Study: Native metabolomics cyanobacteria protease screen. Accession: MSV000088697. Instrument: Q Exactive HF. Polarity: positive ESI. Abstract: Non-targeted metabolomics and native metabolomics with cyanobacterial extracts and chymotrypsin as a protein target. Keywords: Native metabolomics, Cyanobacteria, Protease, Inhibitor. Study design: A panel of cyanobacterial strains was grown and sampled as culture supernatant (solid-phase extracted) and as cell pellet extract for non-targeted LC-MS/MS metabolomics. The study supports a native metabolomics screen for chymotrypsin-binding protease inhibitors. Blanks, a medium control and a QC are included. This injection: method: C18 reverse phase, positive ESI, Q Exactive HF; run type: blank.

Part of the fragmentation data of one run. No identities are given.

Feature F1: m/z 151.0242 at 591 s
m/z 81.0703 = 60 | 95.0859 = 54 | 105.0702 = 36 | 109.0648 = 57 | 109.1014 = 56 | 128.0196 = 82 | 151.0245 = 100

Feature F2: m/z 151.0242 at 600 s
m/z 67.0548 = 53 | 75.0443 = 36 | 81.0704 = 55 | 83.0383 = 37 | 89.9318 = 35 | 95.0500 = 38 | 95.0862 = 57 | 105.0698 = 47 | 109.0651 = 88 | 123.0811 = 39 | 128.0197 = 62 | 148.9771 = 41 | 151.0239 = 100

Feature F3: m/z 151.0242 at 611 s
m/z 72.1034 = 28 | 86.9933 = 37 | 95.0860 = 64 | 100.0252 = 47 | 107.0863 = 34 | 109.0654 = 66 | 109.1017 = 43 | 128.0197 = 86 | 133.1001 = 39 | 151.0246 = 100

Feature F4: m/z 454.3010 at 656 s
m/z 57.0705 = 11 | 62.1970 = 6 | 67.5537 = 5 | 74.0970 = 100 | 74.3485 = 6 | 81.3559 = 5 | 88.0393 = 7 | 169.2796 = 5 | 221.4560 = 11

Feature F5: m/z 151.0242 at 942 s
m/z 53.9573 = 29 | 81.0700 = 35 | 82.0139 = 34 | 100.0245 = 50 | 105.0707 = 40 | 109.0647 = 70 | 128.0194 = 82 | 151.0241 = 100

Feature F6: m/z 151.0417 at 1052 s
m/z 66.9460 = 29 | 67.0552 = 34 | 73.0475 = 30 | 81.0705 = 78 | 94.8708 = 27 | 95.0496 = 50 | 95.0859 = 100 | 100.9360 = 70 | 105.0703 = 53 | 107.0207 = 30 | 109.0652 = 99 | 109.1014 = 98 | 115.9873 = 29 | 123.0803 = 54 | 133.1006 = 31 | 151.0416 = 91

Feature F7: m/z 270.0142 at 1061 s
m/z 58.0596 = 58 | 73.0471 = 86 | 224.0024 = 100

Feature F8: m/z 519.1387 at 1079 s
m/z 73.0475 = 32 | 91.0579 = 50 | 106.0595 = 6 | 149.0454 = 12 | 149.9100 = 7 | 167.0555 = 75 | 225.0425 = 10 | 239.0979 = 6 | 281.0511 = 10 | 283.0305 = 18 | 286.0445 = 6 | 299.0615 = 100 | 303.3374 = 7 | 305.9782 = 6 | 344.9763 = 31 | 359.0288 = 10
